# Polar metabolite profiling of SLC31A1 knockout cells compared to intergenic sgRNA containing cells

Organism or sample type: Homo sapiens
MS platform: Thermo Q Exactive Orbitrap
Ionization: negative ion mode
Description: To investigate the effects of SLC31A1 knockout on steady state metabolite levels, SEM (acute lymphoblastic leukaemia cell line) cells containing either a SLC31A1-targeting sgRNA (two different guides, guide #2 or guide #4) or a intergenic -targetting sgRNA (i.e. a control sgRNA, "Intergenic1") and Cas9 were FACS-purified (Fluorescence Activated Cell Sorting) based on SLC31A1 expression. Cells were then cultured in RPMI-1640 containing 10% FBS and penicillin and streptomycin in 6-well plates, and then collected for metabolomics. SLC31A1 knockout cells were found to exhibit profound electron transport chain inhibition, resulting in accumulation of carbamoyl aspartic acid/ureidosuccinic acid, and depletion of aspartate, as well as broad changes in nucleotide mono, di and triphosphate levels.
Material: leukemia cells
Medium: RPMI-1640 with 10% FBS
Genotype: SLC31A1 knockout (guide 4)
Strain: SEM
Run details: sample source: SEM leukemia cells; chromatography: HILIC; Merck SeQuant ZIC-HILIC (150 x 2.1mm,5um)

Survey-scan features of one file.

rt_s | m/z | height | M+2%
485 | 257.030 | 3.6e5 | -
485 | 159.030 | 3.6e5 | -
485 | 312.001 | 3.6e5 | -
485 | 127.040 | 3.5e5 | -
485 | 279.072 | 2.9e5 | -
485 | 362.079 | 2.9e5 | -
485 | 479.085 | 2.8e5 | -
485 | 453.105 | 2.7e5 | -
485 | 391.089 | 2.5e5 | -
485 | 246.062 | 2.5e5 | -
485 | 315.036 | 2.4e5 | -
485 | 366.074 | 2.3e5 | -
485 | 377.089 | 2.3e5 | -
485 | 171.139 | 2.1e5 | -
485 | 388.069 | 2.0e5 | -
485 | 343.067 | 1.9e5 | -
486 | 295.067 | 1.4e6 | -
486 | 110.025 | 1.1e6 | -
486 | 273.062 | 7.4e5 | -
486 | 435.095 | 6.6e5 | -
486 | 405.085 | 4.9e5 | -
486 | 230.048 | 4.4e5 | -
486 | 272.054 | 3.4e5 | -
486 | 298.057 | 3.2e5 | -
486 | 316.981 | 3.1e5 | -
486 | 318.083 | 2.6e5 | -
486 | 176.057 | 2.2e5 | -
486 | 395.064 | 2.1e5 | -
486 | 302.088 | 2.1e5 | -
487 | 283.013 | 1.7e6 | -
487 | 362.054 | 1.5e6 | -
487 | 125.024 | 1.1e6 | -
487 | 239.004 | 7.1e5 | -
487 | 183.030 | 6.8e5 | -
487 | 360.990 | 6.3e5 | -
487 | 153.019 | 6.3e5 | -
487 | 223.046 | 6.0e5 | -
487 | 367.069 | 5.1e5 | -
487 | 377.073 | 4.7e5 | -
487 | 357.030 | 4.1e5 | -
487 | 808.123 | 2.5e5 | -
487 | 88.988 | 2.5e5 | -
487 | 424.973 | 2.4e5 | -
487 | 322.980 | 2.2e5 | -
487 | 481.100 | 2.2e5 | -
488 | 379.069 | 1.2e6 | -
488 | 135.024 | 9.7e5 | -
488 | 141.019 | 6.6e5 | -
488 | 349.059 | 5.0e5 | -
488 | 302.052 | 4.3e5 | -
488 | 465.069 | 4.2e5 | -
488 | 314.088 | 4.1e5 | -
488 | 345.064 | 3.9e5 | -
488 | 378.073 | 3.8e5 | -
488 | 261.072 | 3.6e5 | -
488 | 387.057 | 3.5e5 | -
490 | 281.057 | 1.5e6 | -
490 | 391.001 | 1.1e6 | -
490 | 292.075 | 5.6e5 | -
490 | 224.020 | 4.5e5 | -
490 | 232.051 | 4.1e5 | -
490 | 287.052 | 3.9e5 | -
490 | 376.050 | 3.6e5 | -
490 | 197.996 | 3.5e5 | -
490 | 91.022 | 2.8e5 | -
490 | 400.056 | 2.8e5 | -
490 | 407.084 | 2.5e5 | -
490 | 429.034 | 2.5e5 | -
490 | 403.555 | 2.4e5 | -
490 | 378.048 | 2.3e5 | -
490 | 431.050 | 2.0e5 | -
490 | 386.094 | 2.0e5 | -
491 | 235.046 | 1.4e6 | -
491 | 117.019 | 1.4e6 | -
491 | 393.084 | 9.9e5 | -
491 | 432.107 | 6.2e5 | -
491 | 328.013 | 3.7e5 | -
491 | 157.123 | 3.6e5 | -
491 | 161.026 | 3.5e5 | -
491 | 111.020 | 2.6e5 | -
491 | 373.059 | 2.5e5 | -
491 | 266.999 | 2.4e5 | -
491 | 243.062 | 2.4e5 | -
491 | 253.056 | 1.8e5 | -
492 | 344.078 | 8.3e5 | -
492 | 247.027 | 4.0e5 | -
492 | 349.014 | 3.8e5 | -
492 | 180.030 | 2.9e5 | -
492 | 245.078 | 2.7e5 | -
492 | 385.025 | 2.4e5 | -
492 | 363.038 | 2.4e5 | -
492 | 233.067 | 2.1e5 | -
492 | 365.994 | 1.8e5 | -
493 | 153.031 | 1.7e6 | -
493 | 311.008 | 5.3e5 | -
493 | 71.014 | 4.1e5 | -
493 | 421.079 | 2.7e5 | -
493 | 307.190 | 2.3e5 | -
493 | 332.043 | 2.0e5 | -
494 | 315.064 | 4.5e5 | -
494 | 169.008 | 4.1e5 | -
494 | 305.024 | 3.7e5 | -
494 | 380.986 | 2.2e5 | -
494 | 73.029 | 1.9e5 | -
495 | 219.051 | 1.9e6 | -
495 | 109.041 | 1.2e6 | -
495 | 403.111 | 9.6e5 | -
495 | 375.085 | 8.1e5 | -
495 | 372.073 | 7.3e5 | -
495 | 387.066 | 5.1e5 | -
495 | 411.096 | 4.2e5 | -
495 | 409.099 | 4.2e5 | -
495 | 236.078 | 3.1e5 | -
495 | 270.062 | 2.5e5 | -
495 | 226.036 | 2.5e5 | -
495 | 166.051 | 1.9e5 | -
495 | 166.999 | 1.8e5 | -
497 | 446.990 | 1.9e6 | -
497 | 157.062 | 1.3e6 | -
497 | 82.030 | 8.9e5 | -
497 | 290.057 | 7.2e5 | -
497 | 353.053 | 6.1e5 | -
497 | 81.046 | 4.7e5 | -
497 | 322.078 | 4.6e5 | -
497 | 247.063 | 3.7e5 | -
498 | 325.058 | 4.7e5 | -
498 | 183.041 | 3.2e5 | -
499 | 293.068 | 9.0e5 | -
499 | 367.100 | 8.7e5 | -
499 | 101.004 | 5.3e5 | -
499 | 211.001 | 5.1e5 | -
499 | 163.003 | 4.3e5 | -
499 | 85.010 | 3.5e5 | -
499 | 73.029 | 3.2e5 | -
500 | 163.034 | 1.5e6 | -
500 | 351.055 | 1.3e6 | -
500 | 262.062 | 1.1e6 | -
500 | 351.002 | 7.4e5 | -
500 | 449.006 | 6.2e5 | -
501 | 349.039 | 2.0e6 | -
501 | 145.014 | 1.7e6 | -
501 | 164.983 | 1.7e6 | -
502 | 517.050 | 1.7e6 | -
502 | 165.096 | 1.7e6 | -
502 | 105.008 | 1.3e6 | -
502 | 335.061 | 1.1e6 | -
502 | 421.011 | 1.0e6 | -
502 | 103.007 | 9.3e5 | -
502 | 102.975 | 5.1e5 | -
503 | 331.088 | 1.6e6 | -
503 | 321.045 | 1.3e6 | -
503 | 212.056 | 8.8e5 | -
503 | 297.017 | 8.0e5 | -
503 | 355.034 | 7.9e5 | -
503 | 115.003 | 7.4e5 | -
503 | 83.014 | 7.1e5 | -
505 | 229.976 | 1.5e6 | -
506 | 301.077 | 1.7e6 | -
506 | 99.009 | 1.3e6 | -
506 | 72.993 | 9.0e5 | -
506 | 163.083 | 6.8e5 | -
507 | 87.009 | 1.7e6 | -
507 | 101.004 | 1.7e6 | -
507 | 176.986 | 1.2e6 | -
508 | 185.009 | 1.5e6 | -
510 | 161.009 | 1.2e6 | -
510 | 318.083 | 6.3e5 | -
511 | 123.999 | 1.4e6 | -
513 | 118.015 | 1.9e6 | -
513 | 101.005 | 1.2e6 | -
513 | 320.998 | 6.7e5 | -
513 | 366.970 | 5.2e5 | -
513 | 371.029 | 4.4e5 | -
513 | 218.067 | 3.3e5 | -
513 | 215.067 | 3.2e5 | -
514 | 262.037 | 7.0e5 | -
514 | 285.025 | 3.7e5 | -
515 | 205.035 | 5.9e5 | -
515 | 173.045 | 3.3e5 | -
516 | 244.046 | 1.8e6 | -
516 | 136.891 | 1.2e6 | -
516 | 351.093 | 6.6e5 | -
516 | 308.981 | 5.0e5 | -
516 | 428.029 | 3.2e5 | -
517 | 207.051 | 2.4e6 | -
517 | 202.036 | 1.2e6 | -
517 | 189.052 | 9.5e5 | -
517 | 446.990 | 4.3e5 | -
517 | 293.068 | 4.2e5 | -
517 | 135.895 | 3.8e5 | -
518 | 369.013 | 2.1e6 | -
518 | 217.083 | 1.4e6 | -
518 | 291.053 | 1.3e6 | -
518 | 71.014 | 1.1e6 | -
518 | 351.002 | 9.7e5 | -
518 | 192.051 | 9.2e5 | -
518 | 307.989 | 8.5e5 | -
518 | 222.062 | 6.9e5 | -
518 | 396.971 | 6.3e5 | -
518 | 259.984 | 5.8e5 | -
518 | 249.061 | 5.6e5 | -
518 | 299.041 | 4.0e5 | -
518 | 109.041 | 2.9e5 | -
518 | 264.044 | 2.2e5 | -
519 | 248.046 | 1.3e6 | -
519 | 259.046 | 1.2e6 | -
519 | 277.037 | 8.9e5 | -
519 | 262.062 | 6.2e5 | -
519 | 124.988 | 4.9e5 | -
519 | 182.046 | 4.3e5 | -
519 | 140.035 | 3.8e5 | -
519 | 212.056 | 3.6e5 | -
519 | 338.078 | 3.1e5 | -
519 | 185.987 | 2.8e5 | -
519 | 73.029 | 2.8e5 | -
519 | 162.041 | 2.6e5 | -
519 | 167.035 | 2.1e5 | -
521 | 305.032 | 2.3e6 | -
521 | 586.993 | 2.1e6 | -
521 | 307.066 | 1.8e6 | -
521 | 217.035 | 1.8e6 | -
521 | 309.082 | 1.6e6 | -
521 | 357.067 | 1.3e6 | -
521 | 331.067 | 1.1e6 | -
521 | 385.063 | 1.1e6 | -
521 | 493.064 | 9.2e5 | -
521 | 214.036 | 9.1e5 | -
521 | 139.040 | 8.1e5 | -
521 | 161.026 | 7.8e5 | -
521 | 485.078 | 6.5e5 | -
521 | 304.036 | 6.5e5 | -
521 | 295.056 | 6.0e5 | -
521 | 405.029 | 5.2e5 | -
521 | 270.062 | 5.2e5 | -
521 | 211.025 | 3.7e5 | -
521 | 181.014 | 3.0e5 | -
521 | 406.992 | 2.9e5 | -
521 | 233.047 | 2.6e5 | -
521 | 111.045 | 2.1e5 | -
522 | 184.025 | 2.3e6 | -
522 | 291.036 | 1.4e6 | -
522 | 393.048 | 1.2e6 | -
522 | 219.051 | 1.2e6 | -
522 | 379.069 | 9.9e5 | -
522 | 427.073 | 7.7e5 | -
522 | 134.865 | 7.1e5 | -
522 | 422.003 | 6.9e5 | -
522 | 397.964 | 6.5e5 | -
522 | 397.008 | 5.0e5 | -
522 | 232.046 | 4.6e5 | -
522 | 157.014 | 4.0e5 | -
522 | 302.052 | 3.8e5 | -
522 | 492.067 | 3.6e5 | -
522 | 276.041 | 3.5e5 | -
522 | 502.979 | 3.5e5 | -
522 | 392.051 | 3.3e5 | -
522 | 298.057 | 3.0e5 | -
522 | 276.072 | 2.7e5 | -
522 | 294.993 | 2.7e5 | -
522 | 300.073 | 2.7e5 | -
522 | 251.004 | 2.5e5 | -
522 | 328.060 | 2.5e5 | -
522 | 208.054 | 2.3e5 | -
522 | 170.010 | 2.3e5 | -
522 | 315.072 | 2.3e5 | -
522 | 367.088 | 2.3e5 | -
522 | 387.057 | 2.1e5 | -
522 | 94.925 | 2.0e5 | -
522 | 335.207 | 2.0e5 | -
523 | 98.967 | 2.3e6 | -
523 | 245.030 | 1.8e6 | -
523 | 183.007 | 1.7e6 | -
523 | 435.059 | 7.5e5 | -
523 | 185.004 | 5.5e5 | -
523 | 333.083 | 5.3e5 | -
523 | 273.042 | 5.0e5 | -
523 | 399.078 | 4.4e5 | -
523 | 363.074 | 2.7e5 | -
523 | 378.073 | 2.7e5 | -
523 | 272.077 | 1.7e5 | -
524 | 275.041 | 1.0e6 | -
524 | 111.009 | 7.6e5 | -
524 | 236.077 | 7.4e5 | -
524 | 407.064 | 6.7e5 | -
524 | 429.089 | 6.0e5 | -
524 | 210.041 | 4.2e5 | -
524 | 425.003 | 3.6e5 | -
524 | 306.083 | 3.0e5 | -
524 | 285.073 | 2.6e5 | -
524 | 175.025 | 2.5e5 | -
524 | 136.863 | 2.4e5 | -
524 | 273.072 | 2.4e5 | -
524 | 273.061 | 2.2e5 | -
524 | 97.029 | 2.1e5 | -
524 | 241.035 | 1.9e5 | -
525 | 199.025 | 2.3e6 | -
525 | 220.046 | 1.4e6 | -
525 | 160.025 | 1.0e6 | -
525 | 170.046 | 9.0e5 | -
525 | 124.040 | 5.7e5 | -
525 | 281.030 | 4.3e5 | -
525 | 216.051 | 3.9e5 | -
525 | 322.078 | 3.9e5 | -
525 | 274.057 | 2.9e5 | -
525 | 122.025 | 2.8e5 | -
525 | 311.041 | 2.2e5 | -
525 | 229.958 | 1.8e5 | -
526 | 135.026 | 1.7e6 | -
526 | 132.868 | 8.8e5 | -
526 | 563.047 | 6.0e5 | -
526 | 239.004 | 5.9e5 | -
526 | 213.040 | 5.4e5 | -
526 | 312.053 | 4.7e5 | -
526 | 420.058 | 4.0e5 | -
526 | 303.072 | 2.3e5 | -
526 | 313.057 | 2.0e5 | -
527 | 117.019 | 2.0e6 | -
527 | 213.982 | 1.4e6 | -
527 | 264.072 | 1.1e6 | -
527 | 143.035 | 2.8e5 | -
527 | 391.001 | 2.6e5 | -
527 | 139.994 | 2.5e5 | -
527 | 423.058 | 2.1e5 | -
529 | 183.030 | 6.5e5 | -
529 | 423.078 | 5.3e5 | -
529 | 465.069 | 4.6e5 | -
529 | 308.099 | 3.8e5 | -
529 | 248.077 | 3.2e5 | -
529 | 391.068 | 2.7e5 | -
530 | 89.024 | 2.2e6 | -
530 | 437.074 | 2.1e6 | -
530 | 155.035 | 9.3e5 | -
530 | 295.885 | 8.5e5 | -
530 | 188.056 | 6.8e5 | -
530 | 436.078 | 4.6e5 | -
530 | 253.036 | 2.3e5 | -
530 | 242.080 | 2.2e5 | -
530 | 169.051 | 2.1e5 | -
530 | 230.067 | 1.9e5 | -
530 | 298.039 | 1.9e5 | -
530 | 173.045 | 1.8e5 | -
531 | 166.054 | 6.3e5 | -
531 | 364.069 | 5.6e5 | -
531 | 375.074 | 4.9e5 | -
531 | 431.064 | 3.7e5 | -
531 | 197.979 | 3.5e5 | -
531 | 323.043 | 3.1e5 | -
531 | 390.104 | 2.7e5 | -
531 | 143.108 | 2.5e5 | -
532 | 381.084 | 1.6e6 | -
532 | 351.074 | 1.2e6 | -
532 | 118.051 | 8.2e5 | -
532 | 154.062 | 5.9e5 | -
532 | 197.996 | 3.9e5 | -
532 | 189.040 | 3.6e5 | -
532 | 126.020 | 3.2e5 | -
532 | 405.085 | 2.8e5 | -
532 | 401.094 | 2.3e5 | -
532 | 493.100 | 1.9e5 | -
532 | 125.995 | 1.8e5 | -
533 | 123.061 | 5.3e5 | -
533 | 165.019 | 4.0e5 | -
533 | 394.080 | 3.3e5 | -
533 | 221.067 | 2.8e5 | -
533 | 146.046 | 2.2e5 | -
533 | 157.014 | 2.1e5 | -
533 | 290.099 | 1.9e5 | -
533 | 151.051 | 1.8e5 | -
533 | 86.025 | 1.7e5 | -
534 | 161.009 | 1.3e6 | -
534 | 171.006 | 1.2e6 | -
534 | 163.073 | 1.2e6 | -
534 | 131.035 | 7.2e5 | -
534 | 318.096 | 7.1e5 | -
534 | 153.031 | 5.9e5 | -
534 | 195.030 | 4.1e5 | -
534 | 197.977 | 3.8e5 | -
534 | 453.105 | 1.8e5 | -
535 | 411.095 | 1.6e6 | -
535 | 280.028 | 1.0e6 | -
535 | 293.068 | 4.3e5 | -
535 | 256.095 | 4.1e5 | -
535 | 197.022 | 3.8e5 | -
535 | 393.001 | 3.0e5 | -
535 | 98.025 | 2.9e5 | -
535 | 220.179 | 2.9e5 | -
535 | 334.059 | 2.3e5 | -
535 | 197.913 | 2.1e5 | -
535 | 112.040 | 2.0e5 | -
537 | 234.062 | 2.1e6 | -
537 | 231.062 | 1.8e6 | -
537 | 223.046 | 1.5e6 | -
537 | 152.035 | 1.4e6 | -
537 | 329.073 | 8.2e5 | -
537 | 397.079 | 6.3e5 | -
537 | 252.033 | 5.9e5 | -
537 | 422.143 | 5.5e5 | -
537 | 391.088 | 4.8e5 | -
537 | 263.088 | 4.1e5 | -
537 | 353.053 | 4.1e5 | -
